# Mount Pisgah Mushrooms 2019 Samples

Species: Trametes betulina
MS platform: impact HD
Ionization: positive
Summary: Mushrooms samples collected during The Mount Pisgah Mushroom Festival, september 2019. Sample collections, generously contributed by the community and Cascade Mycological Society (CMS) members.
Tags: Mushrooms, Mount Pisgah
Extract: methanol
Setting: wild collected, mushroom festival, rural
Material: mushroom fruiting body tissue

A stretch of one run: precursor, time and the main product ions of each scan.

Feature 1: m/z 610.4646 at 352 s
<mz_values>109.0354 133.0768 145.0760 149.0698 213.1197 235.1425 439.2876 607.2542 607.3624 607.4210 608.2565 608.3942 608.4505 610.4639</mz_values>
<intensity_values>5.22 6.21 5.50 7.29 6.14 6.64 6.43 10.28 5.50 5.79 5.86 9.86 11.36 100.00</intensity_values>

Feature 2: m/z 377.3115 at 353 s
<mz_values>107.0579 142.0523 149.1098 157.0781 158.0813 159.0941 160.0970 171.0958 185.1103 197.1148 237.1480 251.1648 253.1766 377.3115</mz_values>
<intensity_values>8.50 6.82 15.62 100.00 17.43 63.72 8.31 6.78 4.70 5.04 5.59 4.68 5.59 49.85</intensity_values>

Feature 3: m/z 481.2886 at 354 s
<mz_values>355.2155 356.2186 357.2196 461.2106 479.2699 479.3381 481.2878</mz_values>
<intensity_values>41.26 9.25 2.08 1.46 2.76 3.22 100.00</intensity_values>

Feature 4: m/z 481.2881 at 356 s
<mz_values>355.2146 356.2183 373.2242 481.2881</mz_values>
<intensity_values>48.41 12.44 1.74 100.00</intensity_values>

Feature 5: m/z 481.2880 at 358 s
<mz_values>355.2146 356.2168 373.2265 481.2875</mz_values>
<intensity_values>49.02 12.18 2.04 100.00</intensity_values>

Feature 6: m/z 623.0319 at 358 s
<mz_values>331.9420 351.9487 393.9612 413.9672 415.9636 455.9835 457.9752 475.9846 477.9853 538.2554 540.0031 541.0060 558.0139 623.0316</mz_values>
<intensity_values>5.96 9.37 16.08 10.23 11.14 21.97 4.58 20.04 36.57 5.86 84.75 10.01 27.35 100.00</intensity_values>

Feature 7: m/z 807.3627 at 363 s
<mz_values>135.0165 247.0779 248.0800 359.1368 360.1412 451.3094 471.1939 472.1987 583.2508 584.2537 695.3115 696.3095 805.4941 807.3624</mz_values>
<intensity_values>30.98 99.02 15.11 100.00 22.45 4.39 48.51 16.69 23.02 9.33 15.41 6.54 4.35 56.45</intensity_values>

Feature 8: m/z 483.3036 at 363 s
<mz_values>88.0809 149.0392 155.0827 209.0648 357.2304 358.2341 376.2438 441.2901 480.2890 480.3452 481.2275 481.2853 481.3241 483.3022</mz_values>
<intensity_values>1.68 1.61 1.97 2.17 31.62 8.88 2.63 1.75 2.02 1.90 2.85 7.89 5.60 100.00</intensity_values>

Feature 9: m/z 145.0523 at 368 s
<mz_values>101.0108 128.0240 129.0209 145.0532</mz_values>
<intensity_values>4.89 100.00 14.62 21.02</intensity_values>

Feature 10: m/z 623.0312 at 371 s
<mz_values>331.9410 351.9516 393.9613 413.9667 415.9672 455.9839 475.9864 477.9851 540.0035 541.0074 558.0153 561.2458 621.2709 623.0316</mz_values>
<intensity_values>6.43 6.34 13.06 11.35 10.67 15.43 16.14 32.66 82.21 7.85 30.67 7.66 23.23 100.00</intensity_values>

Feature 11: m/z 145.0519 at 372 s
<mz_values>95.0191 105.0170 128.0239 129.0226 130.0166 145.0524</mz_values>
<intensity_values>4.79 4.35 100.00 30.10 4.29 35.96</intensity_values>

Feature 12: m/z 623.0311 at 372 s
<mz_values>331.9441 351.9500 393.9631 395.9589 413.9681 415.9626 455.9823 457.9792 475.9897 477.9850 540.0024 541.0045 558.0148 623.0316</mz_values>
<intensity_values>13.36 7.92 19.57 6.01 11.94 10.51 15.91 6.51 20.17 35.85 88.50 11.74 33.85 100.00</intensity_values>

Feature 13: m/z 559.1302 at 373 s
<mz_values>225.0411 226.0243 268.9792 300.2744 302.1924 356.0539 357.0568 557.4283 559.1280</mz_values>
<intensity_values>4.75 3.67 3.35 2.38 2.67 2.85 4.25 3.57 100.00</intensity_values>

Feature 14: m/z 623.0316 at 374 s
<mz_values>289.9286 331.9417 351.9519 393.9643 413.9711 415.9615 455.9805 457.9821 475.9874 477.9836 540.0031 541.0018 558.0146 623.0315</mz_values>
<intensity_values>6.90 9.00 7.34 19.17 12.03 11.92 16.09 5.98 19.74 30.24 94.09 6.25 23.29 100.00</intensity_values>

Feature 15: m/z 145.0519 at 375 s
<mz_values>119.0214 128.0237 129.0203 143.0436 145.0528</mz_values>
<intensity_values>3.26 100.00 21.11 3.40 29.32</intensity_values>

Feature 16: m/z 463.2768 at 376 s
<mz_values>355.2146 356.2196 357.2181 463.2767</mz_values>
<intensity_values>37.96 8.53 1.71 100.00</intensity_values>

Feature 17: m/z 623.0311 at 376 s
<mz_values>331.9447 351.9483 393.9626 413.9704 415.9644 455.9839 475.9882 477.9839 478.9830 540.0027 541.0105 558.0129 621.4116 623.0326</mz_values>
<intensity_values>7.98 5.42 19.80 10.79 8.47 16.68 20.45 30.65 5.03 90.65 12.74 28.17 8.05 100.00</intensity_values>

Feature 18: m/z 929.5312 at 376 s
<mz_values>176.0059 335.2545 336.2397 463.2863 495.3032 616.5705 651.2943 681.3428 926.5533 927.5188 927.5731 929.5299</mz_values>
<intensity_values>2.15 2.54 2.18 3.32 3.16 2.54 10.78 6.26 2.51 2.22 2.48 100.00</intensity_values>

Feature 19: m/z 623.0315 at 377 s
<mz_values>331.9453 351.9479 353.9474 393.9618 413.9688 415.9669 455.9811 475.9886 477.9840 540.0043 541.0049 558.0135 621.4147 623.0316</mz_values>
<intensity_values>7.78 7.57 5.83 17.75 12.87 11.48 19.46 17.38 29.14 88.42 7.49 26.78 8.09 100.00</intensity_values>

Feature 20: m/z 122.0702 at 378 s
<mz_values>77.0062 78.0008 79.0220 80.0267 95.0193 102.0173 103.0259 104.0293 105.0149 105.0418 106.0440</mz_values>
<intensity_values>38.92 7.79 41.60 5.84 19.67 4.56 64.21 12.89 25.17 100.00 8.12</intensity_values>

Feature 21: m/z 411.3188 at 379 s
<mz_values>145.0770 158.0531 161.0718 173.0748 174.0789 175.0896 176.0962 191.0860 192.0905 215.1270 267.1583 393.3087 394.3120 411.3196</mz_values>
<intensity_values>6.71 5.99 5.88 100.00 19.82 24.90 6.68 71.34 18.15 6.28 8.86 9.40 9.19 7.48</intensity_values>

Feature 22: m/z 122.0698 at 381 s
<mz_values>77.0068 78.0015 79.0223 80.0189 95.0199 96.0179 103.0254 104.0287 105.0176 105.0406 106.0443</mz_values>
<intensity_values>50.88 21.03 19.78 5.16 19.63 6.18 58.79 14.39 22.28 100.00 15.87</intensity_values>

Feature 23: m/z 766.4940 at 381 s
<mz_values>184.0497 250.2377 251.2421 258.0139 375.1721 488.4385 489.4365 506.4557 507.3985 507.4561 750.5872 763.5402 764.4830 764.5795</mz_values>
<intensity_values>7.65 100.00 11.51 5.88 6.04 85.83 11.51 63.29 6.12 26.01 6.12 10.31 6.28 6.20</intensity_values>

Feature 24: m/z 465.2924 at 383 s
<mz_values>123.0561 138.0790 192.0578 357.2294 358.2343 463.2946 465.2919</mz_values>
<intensity_values>7.59 5.01 6.37 31.32 8.34 8.04 100.00</intensity_values>

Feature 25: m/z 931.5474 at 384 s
<mz_values>162.0302 335.2477 559.5162 618.4595 653.3143 654.3255 655.3532 681.3491 805.8976 928.5767 931.5466</mz_values>
<intensity_values>2.65 3.96 2.97 2.81 3.80 4.67 3.17 6.49 2.69 4.16 100.00</intensity_values>

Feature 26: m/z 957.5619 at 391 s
<mz_values>162.0285 655.3295 656.3314 705.3487 795.4960 957.5650</mz_values>
<intensity_values>3.75 11.43 4.13 4.97 2.33 100.00</intensity_values>

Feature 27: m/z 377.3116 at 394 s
<mz_values>93.0406 107.0581 142.0522 149.1077 155.0616 157.0778 158.0818 159.0940 160.0965 171.0939 197.1122 251.1643 253.1766 377.3105</mz_values>
<intensity_values>4.37 4.33 6.45 8.69 7.18 100.00 10.96 55.86 5.41 8.26 4.60 4.92 4.53 62.40</intensity_values>

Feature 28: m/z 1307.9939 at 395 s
<mz_values>451.3123 452.3167 469.3229 470.3270 879.6535</mz_values>
<intensity_values>100.00 21.18 10.71 4.05 3.25</intensity_values>

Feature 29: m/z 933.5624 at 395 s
<mz_values>338.2627 588.4767 615.4495 655.3284 656.3369 681.3441 682.3511 683.3558 764.5242 765.5193 771.5078 931.6334 931.6894 933.5608</mz_values>
<intensity_values>0.63 0.74 0.65 4.43 0.97 2.17 0.79 0.71 2.63 0.93 1.61 0.90 0.74 100.00</intensity_values>

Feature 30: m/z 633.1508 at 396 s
<mz_values>99.0173 114.0276 137.0347 140.0467 216.9083 225.0257 284.9958 285.9975 357.0575 630.2816 630.4719 631.4925 633.1514</mz_values>
<intensity_values>4.01 4.87 4.35 6.19 8.53 4.81 4.35 4.53 5.27 4.58 4.12 3.89 100.00</intensity_values>

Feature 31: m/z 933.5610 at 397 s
<mz_values>97.0358 365.1011 653.3167 654.3298 655.3262 681.3426 930.5670 933.5632</mz_values>
<intensity_values>2.39 3.35 5.91 3.49 4.55 2.76 2.59 100.00</intensity_values>

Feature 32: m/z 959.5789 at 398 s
<mz_values>335.2466 336.2532 337.2541 519.2922 539.2979 597.4716 614.4863 681.3486 682.3500 683.3522 767.4758 797.5121 798.5427 959.5778</mz_values>
<intensity_values>1.62 1.59 0.97 0.53 0.52 0.63 0.57 8.22 3.05 1.21 1.22 0.95 0.58 100.00</intensity_values>

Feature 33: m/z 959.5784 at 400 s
<mz_values>135.0915 261.2041 262.2091 335.2491 336.2507 337.2579 365.1043 519.2963 614.4864 681.3478 682.3520 683.3503 797.5357 959.5775</mz_values>
<intensity_values>0.55 0.55 0.58 2.78 2.35 0.80 0.84 0.77 0.62 11.85 3.07 0.98 1.03 100.00</intensity_values>

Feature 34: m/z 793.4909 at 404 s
<mz_values>184.0549 283.0049 308.2151 437.1893 491.2565 492.2584 493.2653 530.4527 543.2876 544.2971 790.5187 791.5296 791.5970 793.4895</mz_values>
<intensity_values>8.66 1.61 2.66 1.82 18.79 6.28 3.04 5.22 10.39 3.29 1.96 4.44 2.08 100.00</intensity_values>

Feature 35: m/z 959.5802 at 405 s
<mz_values>311.2431 312.2519 347.0909 495.3103 657.3485 658.3489 659.3409 705.3499 706.3476 769.4969 770.5009 797.5203 798.5291 959.5784</mz_values>
<intensity_values>3.71 1.74 0.82 1.21 6.18 3.37 0.74 2.28 0.97 2.84 0.87 1.18 1.04 100.00</intensity_values>

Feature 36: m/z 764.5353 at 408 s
<mz_values>109.0735 162.9718 184.0574 307.2119 336.2543 491.2539 508.4676 519.2803 576.5046 577.5142 601.5098 761.5260 762.5158 762.6146</mz_values>
<intensity_values>38.77 30.44 48.90 100.00 52.88 72.80 30.44 48.56 71.00 31.15 28.27 66.31 61.57 46.39</intensity_values>

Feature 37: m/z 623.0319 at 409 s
<mz_values>331.9413 351.9483 393.9633 413.9703 415.9660 455.9823 475.9850 477.9850 478.9802 540.0026 541.0104 558.0149 623.0327</mz_values>
<intensity_values>8.89 5.49 16.33 9.63 8.33 15.49 15.42 33.85 5.33 89.19 11.03 26.65 100.00</intensity_values>

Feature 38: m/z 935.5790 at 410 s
<mz_values>184.9572 309.2254 310.2352 337.2624 365.1004 572.4859 655.3274 656.3369 657.3396 683.3719 766.5458 769.4987 774.5126 935.5781</mz_values>
<intensity_values>0.88 0.80 1.70 1.00 1.29 1.13 4.91 1.10 2.01 1.00 0.99 1.91 0.82 100.00</intensity_values>

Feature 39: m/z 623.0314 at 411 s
<mz_values>331.9429 353.9447 393.9596 395.9604 413.9699 415.9666 455.9846 475.9875 477.9855 540.0046 541.0042 558.0159 621.4153 623.0316</mz_values>
<intensity_values>8.84 4.38 16.36 4.20 8.57 7.65 10.97 14.99 29.38 79.31 7.44 28.19 6.54 100.00</intensity_values>

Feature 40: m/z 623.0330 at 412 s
<mz_values>287.9358 331.9447 351.9502 353.9438 393.9629 413.9688 415.9651 455.9813 475.9893 477.9834 540.0030 541.0046 558.0145 623.0314</mz_values>
<intensity_values>6.01 10.73 5.68 5.74 15.05 8.49 13.48 17.61 20.44 31.71 91.85 10.91 22.03 100.00</intensity_values>

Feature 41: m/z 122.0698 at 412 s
<mz_values>77.0065 78.0032 79.0224 80.0187 95.0209 96.0190 103.0253 104.0294 105.0167 105.0412 106.0204 106.0450</mz_values>
<intensity_values>71.63 9.06 40.14 14.31 19.54 7.25 67.77 16.64 39.99 100.00 5.63 15.21</intensity_values>

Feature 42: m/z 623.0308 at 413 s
<mz_values>331.9419 351.9495 353.9473 391.9654 393.9641 413.9723 415.9658 455.9797 475.9912 477.9843 540.0028 541.0131 558.0149 623.0312</mz_values>
<intensity_values>8.60 7.40 7.68 6.79 15.55 11.34 10.83 15.69 15.20 32.01 97.05 6.98 27.22 100.00</intensity_values>

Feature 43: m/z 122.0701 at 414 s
<mz_values>77.0070 78.0066 79.0225 80.0176 95.0210 103.0260 104.0310 105.0163 105.0412 106.0173 106.0446</mz_values>
<intensity_values>65.04 15.98 49.85 7.36 22.09 89.45 7.66 46.46 100.00 5.01 18.12</intensity_values>

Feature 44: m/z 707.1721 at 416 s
<mz_values>105.0405 122.0710 177.0493 205.0260 284.9953 299.0563 355.0708 357.0570 507.3827 551.3282 622.0211 644.0034 705.4828 707.1707</mz_values>
<intensity_values>1.61 1.54 1.37 1.50 1.46 2.09 2.22 2.92 1.61 1.72 3.09 1.39 4.07 100.00</intensity_values>

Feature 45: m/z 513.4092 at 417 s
<mz_values>90.0204 105.0448 172.0971 245.1447 256.2499 283.2444 511.2137 513.4089</mz_values>
<intensity_values>4.65 6.55 5.14 4.72 12.89 7.46 10.07 100.00</intensity_values>

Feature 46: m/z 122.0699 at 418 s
<mz_values>77.0070 78.0028 79.0223 80.0193 95.0193 96.0212 102.9920 103.0256 104.0288 105.0162 105.0415 106.0429</mz_values>
<intensity_values>51.61 6.73 38.50 15.42 23.01 4.16 4.59 90.09 10.96 45.78 100.00 5.63</intensity_values>

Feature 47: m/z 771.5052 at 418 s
<mz_values>250.2363 490.4604 491.2570 491.4633 493.2729 494.2791 508.4633 509.4731 519.2944 520.2928 521.3048 768.5530 769.4788 771.5078</mz_values>
<intensity_values>2.43 4.06 3.24 2.42 8.49 2.82 2.88 3.01 7.34 2.23 3.85 3.39 1.82 100.00</intensity_values>

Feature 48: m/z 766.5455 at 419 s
<mz_values>173.1082 250.2372 307.2139 309.2298 335.2460 490.4606 491.2638 491.4610 493.2733 508.4647 509.4754 519.2884 590.5103 766.5474</mz_values>
<intensity_values>18.93 47.66 23.63 44.60 51.22 40.16 27.83 20.32 74.61 39.38 24.27 31.25 22.88 100.00</intensity_values>

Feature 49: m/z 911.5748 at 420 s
<mz_values>132.0759 184.0506 311.2478 312.2497 313.2513 437.1947 548.4664 657.3547 658.3517 750.5284 771.5135 772.5091 773.5164 911.5774</mz_values>
<intensity_values>1.27 1.38 3.07 2.81 1.24 0.97 1.13 6.05 2.10 0.91 5.23 3.29 1.04 100.00</intensity_values>

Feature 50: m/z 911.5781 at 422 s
<mz_values>176.0134 284.8014 295.1399 311.2456 312.2459 657.3460 658.3546 742.4520 797.5231 909.6327 911.5749</mz_values>
<intensity_values>4.01 3.81 3.42 3.67 6.21 14.43 4.06 3.81 4.50 6.21 100.00</intensity_values>

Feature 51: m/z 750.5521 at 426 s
<mz_values>496.3181 750.5529</mz_values>
<intensity_values>0.80 100.00</intensity_values>

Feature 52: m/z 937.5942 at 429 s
<mz_values>106.0408 108.9993 313.2623 335.2475 337.2729 599.5046 659.3528 681.3424 775.5457 934.6507 937.5946</mz_values>
<intensity_values>2.13 1.99 2.25 2.34 3.08 2.40 4.53 3.17 2.96 2.96 100.00</intensity_values>

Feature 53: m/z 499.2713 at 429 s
<mz_values>105.0423 119.0615 122.0712 162.0269 177.0710 181.0624 184.8684 236.1335 409.2087 497.3732 499.2699</mz_values>
<intensity_values>8.55 4.47 6.17 4.19 4.87 4.36 7.48 5.15 4.02 11.61 100.00</intensity_values>

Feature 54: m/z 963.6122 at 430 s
<mz_values>161.9958 335.2501 337.2593 338.2647 339.2769 621.4527 683.3643 685.3812 797.5198 798.5283 961.7075 963.6096</mz_values>
<intensity_values>1.33 2.25 2.58 3.87 1.73 1.33 7.45 1.73 2.64 1.96 1.44 100.00</intensity_values>

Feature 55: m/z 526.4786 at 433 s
<mz_values>238.2358 239.2406 250.2379 251.2407 252.2408 268.2484 490.4576</mz_values>
<intensity_values>34.13 4.30 100.00 26.49 3.40 14.76 4.82</intensity_values>

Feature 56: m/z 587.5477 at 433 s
<mz_values>81.0388 122.0704 176.0440 259.2410 558.0090 585.4812 587.5471</mz_values>
<intensity_values>1.59 2.87 3.72 1.38 1.61 4.21 100.00</intensity_values>

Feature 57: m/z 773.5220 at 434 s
<mz_values>105.0431 119.0585 122.0708 127.0139 309.2321 471.2912 493.2258 493.2740 494.2775 495.2816 521.3060 522.3063 771.4915 773.5215</mz_values>
<intensity_values>1.36 3.86 1.61 0.94 2.01 1.30 1.38 13.45 3.22 0.97 6.88 1.09 1.36 100.00</intensity_values>

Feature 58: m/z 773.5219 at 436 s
<mz_values>119.0551 149.0206 355.0598 359.0243 365.0945 429.0771 493.2756 494.2757 495.2988 519.2945 521.3079 522.3085 771.4871 773.5198</mz_values>
<intensity_values>2.06 1.83 6.77 2.76 2.56 2.06 16.98 4.41 3.44 1.93 6.09 4.51 5.39 100.00</intensity_values>

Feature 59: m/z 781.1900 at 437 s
<mz_values>122.0673 184.0549 191.0100 225.0448 271.9795 299.0535 355.0584 357.0528 371.0941 599.5005 779.4207 779.4776 779.5509 781.1913</mz_values>
<intensity_values>1.39 1.34 1.80 1.75 1.38 1.72 2.44 1.68 1.56 1.27 1.63 1.59 1.97 100.00</intensity_values>

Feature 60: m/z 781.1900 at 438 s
<mz_values>122.0678 184.0501 223.0474 261.2022 284.9897 299.0503 335.2429 355.0592 356.0649 357.0628 373.0860 777.5695 779.5740 781.1917</mz_values>
<intensity_values>2.94 2.29 1.91 1.49 1.86 1.78 1.58 1.83 3.66 2.09 1.97 1.86 2.29 100.00</intensity_values>
